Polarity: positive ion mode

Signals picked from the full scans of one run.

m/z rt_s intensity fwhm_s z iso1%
114.975 766 5.1e0 5 - -
154.967 767 1.7e1 11 - -
112.965 767 1.2e1 3 - -
130.966 768 1.5e1 12 - -
471.267 768 8.1e0 6 - -
473.161 768 5.1e0 4 - -
165.987 768 2.4e1 6 - -
424.364 768 2.4e1 7 - -
128.956 768 2.0e1 6 - -
167.983 768 7.1e0 5 - -
141.000 769 3.0e1 11 - -
142.992 769 1.9e1 4 - -
196.000 769 1.2e1 5 - -
145.960 769 1.7e1 3 - -
117.960 769 1.2e1 3 - -
395.368 770 9.1e0 4 - -
158.961 770 4.5e1 10 - -
169.982 770 9.8e0 6 - -
143.964 771 4.0e1 4 - -
158.966 771 4.7e1 12 - -
128.953 771 2.4e1 5 - -
125.964 771 1.3e1 6 - -
182.969 772 3.6e1 6 - -
100.012 772 2.1e1 14 - -
425.368 772 9.0e0 5 - -
431.324 772 5.1e0 7 - -
394.361 772 2.5e1 5 - -
408.359 772 1.4e1 3 - -
149.957 772 7.6e0 3 - -
102.128 773 8.1e0 7 - -
509.290 774 2.3e1 7 - -
228.236 774 9.1e0 4 - -
167.992 774 8.1e0 7 - -
115.966 774 3.0e1 34 - -
489.278 774 1.2e1 4 - -
114.012 774 6.1e0 3 - -
546.347 775 6.1e0 3 - -
430.320 776 1.5e1 8 - -
474.359 776 7.1e0 4 - -
113.966 777 3.9e1 21 - -
241.887 777 3.9e1 24 - -
101.507 777 1.3e1 6 - -
195.997 777 1.1e1 4 - -
274.854 777 7.1e0 4 - -
117.968 778 1.5e1 3 - -
473.352 778 2.0e1 11 - -
341.259 778 1.6e1 3 - -
100.960 779 1.1e1 4 - -
424.376 779 1.5e1 3 - -
159.976 780 7.1e0 8 - -
100.014 781 1.7e1 24 - -
512.417 781 9.2e0 4 - -
101.007 781 7.9e0 6 - -
113.016 781 3.2e1 16 - -
130.968 782 1.1e1 4 - -
165.988 782 2.4e1 3 - -
468.398 782 9.6e0 6 - -
185.985 782 6.1e0 7 - -
102.508 782 5.1e0 6 - -
429.316 783 2.1e1 4 - -
142.990 783 1.6e1 3 - -
146.972 783 7.1e0 5 - -
110.520 783 1.1e1 4 - -
590.440 783 1.1e1 2 - -
491.157 783 9.1e0 3 - -
101.072 784 1.1e1 3 - -
183.965 784 1.0e1 6 - -
424.373 784 5.2e0 5 - -
112.519 784 2.9e1 56 - -
223.992 784 2.6e1 8 - -
113.018 784 2.4e1 6 - -
154.994 784 1.9e1 6 - -
619.438 784 1.0e1 3 - -
101.067 784 9.1e0 7 - -
114.018 784 9.1e0 8 - -
169.982 784 8.1e0 7 - -
722.523 784 7.1e0 5 - -
158.963 785 4.0e1 22 - -
102.126 785 7.1e0 8 - -
341.263 785 2.2e1 5 - -
571.460 786 8.1e0 5 - -
143.960 786 4.6e1 7 - -
154.966 786 2.1e1 3 - -
256.915 786 1.1e1 3 - -
117.954 786 8.4e0 4 - -
108.962 786 6.1e0 9 - -
126.974 787 6.6e0 5 - -
165.991 788 2.4e1 5 - -
101.505 788 1.5e1 3 - -
101.073 788 1.4e1 3 - -
178.996 788 8.7e0 5 - -
144.989 789 1.4e1 5 - -
114.016 789 1.3e1 4 - -
101.967 789 5.2e0 5 - -
165.986 789 2.1e1 3 - -
101.014 789 1.0e1 5 - -
502.371 789 7.1e0 5 - -
245.878 790 1.5e1 3 - -
125.973 790 1.0e1 3 - -
100.955 790 6.9e0 4 - -
141.000 791 3.0e1 5 - -
101.068 791 1.3e1 3 - -
112.959 791 6.1e0 4 - -
256.923 791 9.0e0 5 - -
417.238 792 2.8e1 6 - -
113.967 793 3.3e1 9 - -
101.509 793 1.4e1 10 - -
151.979 793 1.0e1 3 - -
102.130 793 9.5e0 4 - -
269.099 793 1.0e1 4 - -
419.272 793 9.1e0 4 - -
546.411 794 1.0e1 5 - -
142.993 794 1.9e1 7 - -
140.954 794 1.4e1 5 - -
149.028 794 6.1e0 6 - -
531.401 795 1.8e1 4 - -
532.383 795 1.2e1 5 - -
117.960 795 1.1e1 4 - -
590.429 795 1.0e1 3 - -
125.974 795 1.0e1 3 - -
484.287 795 1.5e1 4 - -
509.409 795 1.1e1 5 - -
512.221 795 8.1e0 9 - -
114.018 795 6.4e0 4 - -
102.509 795 5.1e0 3 - -
300.979 796 1.8e1 6 - -
570.457 796 1.6e1 5 - -
143.962 796 4.9e1 12 - -
270.100 796 4.5e1 13 - -
509.291 796 2.4e1 5 - -
537.200 797 3.2e1 18 - -
165.986 797 2.1e1 5 - -
291.603 797 1.4e1 5 - -
290.613 797 4.4e1 10 - -
541.193 797 3.5e1 8 - -
578.204 797 2.3e1 4 - -
271.094 797 1.8e1 8 - -
302.979 798 4.4e1 5 - -
418.251 798 1.1e1 5 - -
108.962 798 7.1e0 6 - -
286.908 798 7.1e0 4 - -
466.266 799 4.2e1 4 - -
417.242 799 3.4e1 12 - -
448.264 799 2.8e1 6 - -
487.365 799 3.2e1 5 - -
113.964 799 3.1e1 6 - -
578.185 800 2.4e1 5 1 42
540.192 800 2.2e1 7 - -
101.016 800 6.3e0 7 - -
154.968 800 2.7e1 4 - -
300.987 800 1.7e1 3 - -
270.605 800 1.2e1 5 - -
515.184 800 6.1e0 2 - -
482.403 801 1.6e1 4 - -
531.386 801 1.5e1 6 - -
339.285 801 6.1e0 6 - -
639.129 802 1.6e1 7 - -
509.403 802 1.1e1 4 - -
137.967 802 9.2e0 8 - -
114.018 802 6.1e0 4 - -
145.958 802 2.7e1 7 - -
270.598 802 1.3e1 5 - -
686.142 802 1.0e1 5 - -
575.410 802 8.1e0 4 - -
542.217 802 7.1e0 4 - -
146.978 803 6.1e0 6 - -
149.992 803 5.5e0 4 - -
302.982 803 4.5e1 4 - -
142.992 803 1.5e1 3 - -
101.006 803 7.9e0 6 - -
473.268 804 2.1e1 9 - -
125.964 804 1.0e1 4 - -
665.139 804 5.1e0 7 - -
154.976 804 2.3e1 5 - -
421.358 804 9.1e0 3 - -
186.974 805 4.6e1 6 - -
541.185 805 2.6e1 2 - -
112.521 805 2.4e1 4 - -
291.608 805 1.8e1 11 - -
271.099 805 1.4e1 6 - -
102.128 805 8.6e0 5 - -
141.988 806 3.9e1 5 - -
223.990 806 2.5e1 5 - -
243.887 807 3.2e1 5 - -
443.340 807 2.5e1 4 - -
117.960 807 1.0e1 5 - -
418.258 807 8.2e0 4 - -
110.020 807 3.2e1 14 - -
158.965 807 3.2e1 5 - -
487.373 807 3.0e1 8 - -
137.975 807 1.6e1 7 - -
284.912 808 1.7e1 4 - -
449.255 808 9.1e0 4 - -
448.262 808 2.7e1 4 - -
506.264 808 1.5e1 4 - -
156.992 808 1.3e1 11 - -
182.967 809 3.9e1 4 - -
153.967 809 9.9e0 4 - -
223.993 809 2.8e1 4 - -
537.190 809 2.4e1 6 - -
965.564 809 1.8e1 5 - -
526.471 810 9.6e0 5 - -
270.100 810 3.9e1 5 - -
100.014 810 1.6e1 8 - -
300.983 810 1.5e1 4 - -
117.965 810 1.4e1 4 - -
641.104 810 1.0e1 11 - -
473.276 811 1.9e1 4 - -
128.950 811 1.1e1 4 - -
711.199 811 8.1e0 4 - -
483.275 811 4.7e1 15 - -
140.997 811 3.4e1 26 - -
113.967 811 2.9e1 21 - -
158.969 811 2.6e1 6 - -
158.000 811 6.1e0 5 - -
158.961 812 3.2e1 7 - -
438.380 812 5.1e0 4 - -
540.202 812 1.9e1 4 - -
154.972 812 1.8e1 4 - -
144.977 812 1.6e1 6 - -
304.976 813 1.6e1 3 - -
444.351 813 7.1e0 4 - -
1021.449 813 6.1e0 3 - -
417.249 813 2.7e1 4 - -
578.205 813 2.2e1 6 - -
165.989 813 1.9e1 7 - -
491.172 813 9.0e0 4 - -
711.206 813 5.1e0 4 - -
186.974 814 3.9e1 3 - -
290.610 814 2.9e1 6 - -
443.334 814 2.8e1 10 - -
124.957 814 7.1e0 8 - -
457.236 814 6.1e0 3 - -
511.209 814 8.1e0 5 - -
160.981 814 8.1e0 4 - -
145.951 815 1.7e1 4 - -
102.129 815 8.1e0 5 - -
443.340 815 2.9e1 4 - -
489.193 815 7.1e0 7 - -
100.964 815 6.1e0 4 - -
113.519 815 5.2e0 4 - -
300.976 816 1.8e1 2 - -
101.010 816 1.1e1 4 - -
140.955 816 1.0e1 4 - -
101.071 816 1.6e1 13 - -
178.993 816 1.2e1 12 - -
243.891 817 3.5e1 4 - -
137.961 817 1.2e1 6 - -
746.553 817 8.1e0 3 - -
101.505 818 8.1e0 4 - -
291.110 818 7.1e0 4 - -
270.605 819 1.1e1 6 - -
277.221 819 2.7e1 3 - -
245.877 819 1.4e1 4 - -
467.276 819 9.9e0 6 - -
125.965 819 9.1e0 3 - -
101.965 819 7.1e0 6 - -
137.967 820 1.7e1 12 - -
304.983 820 2.1e1 3 - -
540.187 820 2.0e1 5 - -
271.096 820 1.4e1 9 - -
114.021 820 9.7e0 3 - -
302.979 821 2.9e1 11 - -
466.273 821 2.3e1 3 - -
117.965 821 1.3e1 6 - -
112.521 822 3.0e1 7 - -
165.987 822 1.4e1 5 - -
183.968 822 1.0e1 7 - -
417.245 822 3.1e1 13 - -
284.915 822 2.1e1 8 - -
417.250 823 3.1e1 6 - -
138.984 823 1.2e1 9 - -
101.012 823 1.2e1 4 - -
493.179 823 6.1e0 3 - -
312.266 824 3.8e1 5 - -
140.956 824 1.2e1 5 - -
640.155 824 8.1e0 5 - -
149.024 824 6.1e0 5 - -
628.506 824 7.1e0 3 - -
110.019 825 3.2e1 32 - -
154.972 825 2.2e1 6 - -
524.382 825 1.9e1 5 - -
111.977 825 9.0e0 3 - -
141.964 826 3.5e1 3 - -
491.178 826 1.0e1 3 - -
153.956 826 6.7e0 7 - -
280.270 826 1.1e1 5 - -
429.321 827 2.7e1 5 - -
101.074 828 1.9e1 15 - -
112.518 828 3.5e1 23 - -
115.968 828 2.4e1 11 - -
113.965 828 2.4e1 18 - -
526.428 828 1.0e1 7 - -
482.404 828 9.1e0 7 - -
108.964 828 6.1e0 6 - -
186.982 829 4.1e1 18 - -
241.884 829 2.8e1 5 - -
165.990 829 2.3e1 15 - -
100.011 829 2.2e1 7 - -
242.881 829 7.7e0 5 - -
128.946 829 6.3e0 4 - -
240.891 829 6.1e0 4 - -
145.958 829 2.6e1 16 - -
102.132 829 9.1e0 3 - -
513.446 829 7.1e0 3 - -
101.509 830 1.2e1 7 - -
124.966 830 6.1e0 6 - -
223.994 831 3.2e1 6 - -
100.014 831 1.8e1 12 - -
178.993 831 1.2e1 3 - -
140.963 831 1.2e1 3 - -
117.963 831 1.1e1 6 - -
746.555 832 1.4e1 7 - -
110.975 832 6.6e0 7 - -
182.969 832 4.6e1 14 - -
496.461 832 9.1e0 5 - -
156.991 833 1.4e1 3 - -
128.958 834 1.0e1 3 - -
102.126 835 9.1e0 3 - -
337.283 836 1.7e1 3 - -
117.964 836 1.1e1 5 - -
142.992 837 1.8e1 10 - -
658.510 837 1.0e1 4 - -
160.984 837 1.0e1 3 - -
128.954 837 9.1e0 2 - -
140.994 837 3.6e1 5 - -
111.980 837 9.5e0 6 - -
284.910 838 2.1e1 4 - -
101.508 838 1.4e1 6 - -
140.955 838 9.6e0 5 - -
224.990 838 9.1e0 5 - -
100.012 839 1.6e1 5 - -
295.904 839 7.1e0 4 - -
167.996 839 6.1e0 5 - -
165.988 840 1.7e1 4 - -
102.091 840 5.1e0 4 - -
554.570 841 1.0e1 3 - -
487.369 842 1.5e1 4 - -
100.957 842 6.1e0 5 - -
112.518 842 3.2e1 9 - -
145.959 842 2.7e1 10 - -
337.274 842 1.6e1 3 - -
641.137 842 1.2e1 5 - -
685.104 843 1.6e1 3 - -
482.421 843 9.1e0 4 - -
128.952 843 7.1e0 3 - -
102.122 843 6.1e0 4 - -
578.203 843 1.6e1 6 - -
614.490 844 1.6e1 8 - -
142.991 844 1.8e1 4 - -
483.270 845 3.7e1 3 - -
536.186 845 1.9e1 7 - -
113.970 845 1.8e1 8 - -
154.996 845 9.9e0 6 - -
542.203 845 1.7e1 7 - -
815.385 845 1.0e1 3 - -
408.357 845 9.2e0 5 - -
109.100 845 7.0e0 4 - -
333.156 846 3.5e1 3 - -
101.009 846 1.4e1 14 - -
485.092 846 1.0e1 4 - -
263.239 846 1.0e1 5 - -
818.434 846 6.9e0 4 - -
113.016 846 3.7e1 74 - -
109.521 846 6.1e0 9 - -
506.269 847 2.2e1 7 - -
538.195 847 1.7e1 7 - -
137.137 847 6.1e0 5 - -
540.191 847 3.6e1 6 - -
663.461 847 1.0e1 5 - -
281.245 847 1.0e1 7 - -
112.520 848 3.5e1 8 - -
223.992 848 3.3e1 6 - -
245.888 848 2.1e1 7 - -
639.133 848 2.1e1 4 - -
337.269 848 1.7e1 3 - -
271.595 848 1.5e1 6 - -
243.890 848 3.6e1 5 - -
511.241 848 2.0e1 5 - -
537.190 849 3.8e1 7 - -
689.102 849 5.1e0 3 - -
506.263 849 2.8e1 5 - -
291.612 849 2.6e1 4 - -
100.013 849 1.9e1 17 - -
142.988 849 1.9e1 7 - -
540.200 850 4.4e1 9 - -
290.614 850 3.4e1 11 - -
536.181 850 2.0e1 4 - -
354.937 850 7.1e0 7 - -
290.609 850 4.2e1 3 - -
302.974 850 2.6e1 5 - -
702.544 850 1.1e1 3 - -
687.109 850 9.1e0 5 - -
540.450 851 1.2e1 4 - -
501.207 851 7.3e0 5 - -
137.967 851 1.3e1 11 - -
578.193 852 3.7e1 9 - -
511.231 852 2.2e1 12 - -
685.132 852 2.1e1 8 - -
511.753 852 1.8e1 5 - -
